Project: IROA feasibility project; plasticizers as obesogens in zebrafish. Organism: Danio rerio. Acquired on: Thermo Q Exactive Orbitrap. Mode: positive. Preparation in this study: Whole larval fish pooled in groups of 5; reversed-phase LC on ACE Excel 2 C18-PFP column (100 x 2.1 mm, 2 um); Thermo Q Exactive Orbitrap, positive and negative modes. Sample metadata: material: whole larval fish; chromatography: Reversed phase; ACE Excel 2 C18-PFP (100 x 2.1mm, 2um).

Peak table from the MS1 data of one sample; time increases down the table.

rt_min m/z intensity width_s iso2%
11.10 427.264 3.7e5 4 4
11.10 387.274 6.0e4 4 -
11.10 83.517 6.0e4 6 -
11.11 192.138 1.4e5 2 -
11.11 195.174 3.0e5 3 -
11.11 177.164 1.7e5 2 -
11.12 235.166 2.3e5 2 -
11.12 616.460 6.4e4 5 -
11.12 199.169 1.0e5 2 -
11.13 181.086 7.8e4 4 -
11.13 169.159 7.6e4 3 -
11.13 237.145 6.5e4 4 -
11.13 151.148 9.7e4 3 -
11.13 293.171 9.6e4 5 -
11.13 215.163 7.5e4 2 -
11.13 197.153 5.5e4 3 -
11.15 90.507 5.9e4 16 -
11.16 253.081 6.6e4 2 -
11.16 311.146 1.4e5 2 -
11.17 181.041 2.1e5 3 -
11.17 224.063 7.3e4 2 -
11.17 82.022 1.4e5 4 -
11.17 160.527 8.8e4 3 -
11.17 225.059 4.9e4 2 -
11.18 169.533 8.6e4 3 -
11.19 178.035 1.0e5 2 -
11.19 171.138 8.7e4 4 -
11.19 199.169 6.2e4 3 -
11.19 172.169 3.4e5 2 -
11.19 318.130 2.8e5 2 -
11.19 312.141 7.3e4 2 -
11.19 157.122 6.0e4 8 -
11.19 160.034 5.2e4 2 -
11.19 179.070 4.9e4 2 -
11.20 293.171 1.0e5 3 -
11.20 369.189 8.6e4 3 -
11.21 341.157 7.4e4 4 -
11.21 83.517 6.3e4 9 -
11.21 271.190 5.2e4 3 -
11.23 155.106 1.4e5 4 -
11.24 102.063 6.2e4 3 -
11.24 89.507 1.3e5 3 -
11.27 90.548 5.1e4 12 -
11.28 168.085 6.8e4 3 -
11.28 215.163 3.3e5 3 -
11.28 237.145 3.1e5 3 -
11.28 197.153 1.5e5 3 -
11.29 83.517 5.1e4 2 -
11.30 178.035 1.1e5 2 -
11.30 312.142 6.0e4 2 -
11.31 149.521 4.9e4 2 -
11.31 201.112 5.1e4 4 -
11.33 79.018 2.7e5 2 -
11.33 82.022 1.3e5 2 -
11.33 89.507 1.3e5 5 -
11.34 166.097 2.2e5 120 -
11.36 266.151 8.1e4 11 -
11.36 73.532 6.3e4 13 -
11.37 281.171 7.3e4 5 -
11.37 169.122 9.1e4 3 -
11.37 268.187 6.8e4 12 -
11.38 345.274 1.2e5 2 -
11.38 83.517 5.8e4 6 -
11.39 90.549 5.0e4 2 -
11.40 82.022 1.5e5 3 -
11.40 90.506 5.0e4 1 -
11.40 369.189 6.6e4 3 -
11.40 331.248 6.2e4 3 -
11.41 205.179 8.9e4 2 -
11.41 215.163 7.1e4 2 -
11.41 273.253 6.2e4 1 -
11.42 225.195 2.4e5 2 -
11.42 353.229 5.1e4 2 -
11.42 149.023 4.0e5 2 -
11.42 79.018 3.7e5 6 -
11.42 124.515 8.6e4 3 -
11.42 142.525 7.5e4 3 -
11.43 132.039 3.6e5 3 -
11.43 145.530 3.1e5 3 -
11.43 223.096 2.6e5 2 -
11.43 289.049 1.7e5 2 -
11.43 141.044 1.6e5 3 -
11.43 345.112 1.2e5 3 -
11.43 79.054 8.1e4 1 -
11.43 147.025 6.0e4 3 -
11.43 417.678 5.7e4 2 -
11.43 878.309 5.6e4 2 -
11.43 350.090 4.7e4 3 -
11.43 107.049 2.4e5 2 -
11.43 597.215 2.3e5 2 -
11.43 185.060 2.2e5 2 -
11.43 333.582 1.9e5 2 -
11.43 190.086 1.8e5 2 -
11.43 123.033 1.7e5 3 -
11.43 144.048 1.5e5 3 -
11.43 361.613 1.3e5 1 -
11.43 389.645 1.1e5 1 -
11.43 181.122 9.9e4 3 -
11.43 156.070 9.5e4 1 -
11.43 862.346 8.6e4 1 -
11.43 257.081 8.5e4 2 -
11.43 386.138 8.2e4 3 -
11.43 884.328 8.2e4 2 -
11.43 121.078 7.5e4 2 -
11.43 205.573 7.2e4 2 -
11.43 856.325 6.5e4 2 -
11.43 98.096 6.0e4 2 -
11.43 135.558 5.7e4 3 -
11.43 211.169 4.7e4 10 -
11.43 192.065 2.2e5 2 -
11.43 77.038 2.2e5 2 -
11.43 91.053 1.9e5 2 -
11.43 232.058 1.7e5 2 -
11.43 569.218 1.3e5 2 -
11.43 834.347 1.3e5 2 -
11.43 249.563 1.3e5 2 -
11.43 151.533 9.8e4 3 -
11.43 133.520 9.3e4 3 -
11.43 330.076 8.1e4 2 -
11.43 104.062 7.9e4 2 -
11.43 84.057 7.2e4 4 -
11.43 369.111 6.7e4 2 -
11.43 304.094 6.5e4 2 -
11.43 413.101 6.0e4 2 -
11.43 132.540 5.8e4 2 -
11.44 146.060 4.0e5 4 -
11.44 144.563 2.0e5 2 -
11.44 148.076 1.3e5 2 -
11.44 152.552 2.5e5 3 -
11.44 165.863 1.0e5 2 -
11.44 186.054 9.5e4 3 -
11.44 245.059 6.0e4 2 -
11.44 636.224 7.4e4 1 -
11.44 156.030 5.6e4 2 -
11.45 614.245 2.4e5 1 -
11.45 204.566 6.4e4 2 -
11.45 592.262 5.1e4 1 -
11.45 248.555 2.2e5 1 -
11.45 118.065 2.1e5 4 -
11.45 349.112 8.1e4 3 -
11.45 74.023 6.2e4 1 -
11.45 608.224 5.3e4 1 -
11.46 226.559 2.3e5 2 -
11.46 317.196 1.5e5 2 -
11.46 339.176 1.3e5 2 -
11.46 171.137 9.0e4 4 -
11.46 299.185 6.6e4 2 -
11.46 113.017 6.2e4 1 -
11.46 111.541 3.5e5 5 -
11.46 132.081 2.6e5 2 -
11.46 631.276 2.3e5 2 -
11.46 653.256 1.6e5 2 -
11.46 343.106 1.6e5 2 -
11.46 144.081 1.0e5 3 -
11.46 203.081 9.8e4 2 -
11.46 271.068 9.1e4 2 -
11.46 150.525 8.7e4 2 -
11.46 143.072 6.5e4 2 -
11.46 170.059 5.8e4 2 -
11.46 261.086 5.3e4 2 -
11.46 187.087 2.1e5 2 -
11.46 268.060 1.6e5 2 -
11.46 147.068 1.1e5 2 -
11.46 183.566 5.0e4 3 -
11.47 350.206 3.6e5 2 -
11.47 336.192 2.4e5 2 -
11.47 328.060 2.2e5 2 -
11.47 246.065 1.9e5 2 -
11.47 117.057 1.4e5 2 -
11.47 108.536 8.7e4 3 -
11.47 304.141 7.9e4 2 -
11.47 224.070 6.6e4 2 -
11.47 647.241 5.6e4 2 -
11.47 74.024 5.1e4 1 -
11.47 142.539 2.4e5 3 -
11.47 89.507 1.1e5 1 -
11.47 384.123 1.0e5 3 -
11.47 113.036 9.1e4 6 -
11.47 163.544 4.9e4 2 -
11.47 252.095 4.7e4 2 -
11.48 79.018 4.1e5 11 -
11.48 88.023 2.2e5 7 -
11.48 171.038 6.4e4 2 -
11.48 154.539 5.0e4 2 -
11.48 90.507 4.9e4 2 -
11.49 369.188 5.0e4 2 -
11.49 97.515 4.8e4 49 -
11.49 424.327 1.6e5 5 -
11.49 407.298 5.4e4 4 -
11.50 94.546 6.9e4 59 -
11.50 429.282 6.3e4 5 -
11.51 208.039 5.9e4 73 -
11.51 89.507 1.1e5 4 -
11.51 301.074 3.7e5 2 -
11.52 82.022 1.3e5 11 -
11.52 102.006 6.7e4 5 -
11.53 92.522 2.0e5 30 -
11.53 245.174 1.7e5 2 -
11.53 227.164 6.5e4 3 -
11.53 251.127 5.8e4 3 -
